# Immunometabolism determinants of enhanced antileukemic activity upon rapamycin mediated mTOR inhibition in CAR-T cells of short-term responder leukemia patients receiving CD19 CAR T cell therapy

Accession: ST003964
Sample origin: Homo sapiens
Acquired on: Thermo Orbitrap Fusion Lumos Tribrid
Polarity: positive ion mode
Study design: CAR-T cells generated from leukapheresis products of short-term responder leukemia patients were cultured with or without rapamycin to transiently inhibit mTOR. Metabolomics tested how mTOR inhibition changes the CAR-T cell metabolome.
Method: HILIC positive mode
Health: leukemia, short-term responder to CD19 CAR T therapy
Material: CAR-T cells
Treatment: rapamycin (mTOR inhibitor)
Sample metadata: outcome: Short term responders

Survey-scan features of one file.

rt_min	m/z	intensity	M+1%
1.73	808.581	1.4e5	-
1.73	107.967	1.2e5	-
1.74	300.202	4.0e5	-
1.74	97.040	1.9e5	-
1.74	146.987	1.2e5	-
1.76	314.217	1.9e5	-
1.77	460.312	2.9e5	-
1.77	283.175	2.7e5	-
1.77	297.191	1.5e5	-
1.78	289.007	3.5e5	21
1.78	251.975	2.5e5	-
1.78	247.981	1.4e5	-
1.79	80.021	2.1e5	-
1.79	167.154	1.2e5	-
1.80	121.966	1.3e6	-
1.80	117.066	2.3e5	-
1.80	764.519	1.1e5	-
1.81	744.553	1.5e5	-
1.81	754.570	1.2e5	-
1.82	217.105	1.1e6	10
1.82	212.149	2.8e5	-
1.82	776.557	1.4e5	-
1.82	814.686	1.3e5	-
1.83	107.086	2.6e5	-
1.83	401.382	1.3e5	-
1.84	124.059	5.3e5	-
1.84	198.185	3.9e5	-
1.84	358.243	3.7e5	-
1.84	135.080	3.4e5	-
1.84	89.071	3.2e5	-
1.84	504.337	2.4e5	-
1.84	120.081	1.2e5	-
1.84	163.148	1.1e5	-
1.85	299.149	3.4e5	-
1.85	321.131	2.8e5	-
1.85	133.086	2.6e5	-
1.85	165.076	2.5e5	-
1.85	290.269	1.1e5	-
1.86	168.123	9.9e5	-
1.86	89.060	5.4e5	-
1.86	400.378	4.4e5	-
1.86	394.155	3.8e5	30
1.86	266.173	2.7e5	-
1.87	95.060	4.8e5	-
1.87	384.384	3.9e5	23
1.87	180.175	1.5e5	-
1.89	80.049	1.1e6	-
1.89	378.071	1.8e5	-
1.89	169.966	1.8e5	-
1.89	100.112	1.4e5	-
1.90	124.052	6.4e5	-
1.90	119.060	4.6e5	-
1.90	372.347	3.4e5	36
1.90	96.044	2.4e5	-
1.90	402.270	2.4e5	-
1.90	165.983	2.1e5	-
1.90	361.045	1.5e5	-
1.91	256.175	5.3e5	-
1.91	179.035	4.6e5	-
1.91	144.989	2.5e5	-
1.91	230.004	2.3e5	-
1.91	181.033	1.5e5	-
1.91	396.979	1.2e5	-
1.91	205.170	1.2e5	-
1.91	746.604	1.2e5	-
1.91	724.527	4.4e5	-
1.91	261.131	3.1e5	-
1.91	356.352	1.6e5	-
1.91	751.545	1.4e5	-
1.91	771.570	1.2e5	-
1.91	438.989	1.1e5	-
1.92	200.145	1.8e5	-
1.92	794.567	1.2e5	-
1.93	752.557	4.2e5	57
1.94	762.597	2.2e5	-
1.95	102.130	3.3e5	-
1.96	301.205	1.2e5	-
1.98	97.076	5.9e5	-
1.98	446.296	1.7e5	-
1.99	121.966	1.2e6	-
1.99	300.202	8.6e5	-
1.99	164.007	1.5e5	-
1.99	146.987	1.3e5	-
2.00	283.175	6.5e5	14
2.00	212.164	4.8e5	-
2.00	230.175	3.0e5	-
2.00	610.184	1.3e5	-
2.01	152.090	1.9e5	-
2.01	453.369	1.4e5	-
2.03	812.695	8.8e5	-
2.03	794.684	2.9e5	38
2.03	632.633	2.6e5	-
2.03	153.102	1.2e5	-
2.04	810.680	1.4e6	50
2.04	630.618	5.1e5	40
2.04	792.670	4.9e5	52
2.04	102.131	2.7e5	-
2.05	81.045	7.4e5	-
2.05	100.076	6.8e5	-
2.05	784.665	5.5e5	52
2.05	702.542	1.4e5	-
2.05	798.680	1.4e5	-
2.06	604.602	2.0e5	59
2.06	766.654	2.0e5	60
2.06	254.024	1.8e5	-
2.06	102.123	1.4e5	-
2.08	327.201	3.2e5	-
2.09	344.228	9.1e5	12
2.09	148.097	6.3e5	-
2.10	756.634	2.0e5	64
2.10	540.534	1.8e5	-
2.13	150.055	1.2e5	-
2.14	125.071	3.5e5	-
2.14	321.131	2.9e5	-
2.14	728.603	2.5e5	-
2.14	254.248	2.5e5	-
2.14	168.066	2.4e5	-
2.14	96.044	2.3e5	-
2.14	710.591	1.1e5	-
2.15	299.149	5.3e5	16
2.15	135.080	3.7e5	-
2.16	121.966	9.9e5	-
2.16	388.254	7.4e5	20
2.16	97.076	6.1e5	-
2.16	165.076	2.3e5	-
2.16	316.176	1.8e5	-
2.17	468.108	1.5e5	-
2.17	714.586	1.2e5	-
2.17	90.055	1.2e5	-
2.18	81.045	7.0e5	-
2.18	371.227	1.4e5	-
2.18	282.279	1.3e5	-
2.19	750.542	3.2e5	-
2.20	682.561	1.1e6	35
2.20	520.508	9.7e5	34
2.20	769.556	2.2e5	-
2.20	240.232	1.5e5	-
2.21	100.076	7.4e5	-
2.21	102.131	3.6e5	-
2.21	722.553	1.6e5	51
2.21	538.519	1.6e5	-
2.21	227.009	1.3e5	-
2.22	316.321	5.2e5	22
2.22	264.269	2.2e5	-
2.23	246.243	1.1e5	-
2.24	432.280	4.9e5	22
2.24	198.149	3.7e5	-
2.24	216.160	1.4e5	-
2.28	747.572	2.0e5	38
2.28	288.290	8.9e5	16
2.28	168.123	1.1e5	-
2.31	100.076	7.1e5	-
2.31	121.084	4.1e5	-
2.31	476.306	3.9e5	22
2.31	746.568	3.8e5	-
2.31	555.176	1.1e5	-
2.31	95.049	1.3e5	-
2.31	507.301	1.2e5	-
2.33	81.045	7.7e5	-
2.33	144.975	3.4e5	-
2.34	144.989	2.8e5	-
2.34	139.988	1.1e5	-
2.35	400.379	1.5e5	-
2.35	426.394	1.2e5	-
2.36	139.123	8.1e5	-
2.36	97.076	6.1e5	-
2.36	157.061	2.8e5	-
2.37	550.628	5.5e5	48
2.39	735.572	2.4e5	-
2.39	237.112	1.2e5	-
2.40	810.560	1.3e5	-
2.40	522.597	1.2e5	-
2.42	100.076	6.8e5	-
2.42	97.076	6.0e5	-
2.42	520.332	2.6e5	34
2.42	421.272	1.4e5	-
2.43	104.992	3.0e5	-
2.43	438.298	2.1e5	-
2.44	274.165	1.4e5	-
2.45	144.975	3.0e5	-
2.45	794.568	1.2e5	-
2.48	81.045	7.2e5	-
2.48	564.359	1.3e5	-
2.48	654.554	1.1e5	-
2.50	103.955	1.3e6	-
2.50	181.033	1.6e5	-
2.51	144.989	2.9e5	-
2.51	218.212	1.3e5	-
2.52	211.144	1.3e5	-
2.52	98.984	1.1e5	-
2.54	651.534	1.7e5	-
2.55	102.131	3.4e5	-
2.55	778.572	1.7e5	-
2.55	809.584	1.4e5	-
2.55	192.169	1.4e5	-
2.55	126.972	1.3e5	-
2.56	81.045	7.3e5	-
2.56	254.018	3.0e5	-
2.56	133.101	1.2e5	-
2.56	184.133	1.2e5	-
